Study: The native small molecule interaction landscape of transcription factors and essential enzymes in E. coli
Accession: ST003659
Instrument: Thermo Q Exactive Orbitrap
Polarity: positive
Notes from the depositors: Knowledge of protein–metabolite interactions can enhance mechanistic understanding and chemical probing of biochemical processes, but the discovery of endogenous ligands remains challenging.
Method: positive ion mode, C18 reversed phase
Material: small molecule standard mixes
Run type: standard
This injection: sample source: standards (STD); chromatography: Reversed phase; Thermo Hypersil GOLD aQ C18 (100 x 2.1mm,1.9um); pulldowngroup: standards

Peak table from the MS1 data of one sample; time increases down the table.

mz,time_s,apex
477.356,347,3.6e4
737.230,348,2.0e5
682.364,348,1.3e5
407.314,348,1.1e5
668.348,348,1.0e5
695.359,348,8.6e4
257.190,348,5.9e4
371.101,349,2.9e5
355.070,349,1.9e5
340.275,349,1.2e5
413.289,349,6.2e4
361.253,349,5.4e4
363.325,349,4.7e4
381.262,349,4.3e4
177.993,349,3.9e4
315.253,350,1.9e5
479.279,350,1.7e5
478.272,350,1.4e5
896.479,350,8.1e4
576.375,350,7.1e4
383.243,350,6.2e4
386.254,350,5.9e4
259.191,350,5.3e4
455.173,350,4.4e4
391.210,350,4.0e4
369.227,350,3.8e4
183.138,350,3.3e4
415.321,350,2.8e4
407.367,351,2.1e5
280.264,351,1.9e5
191.179,351,1.4e5
443.388,351,1.3e5
322.265,351,1.2e5
217.195,351,9.6e4
235.206,351,9.0e4
311.257,351,8.1e4
377.229,351,5.5e4
415.254,351,4.4e4
219.211,351,4.3e4
203.179,351,4.0e4
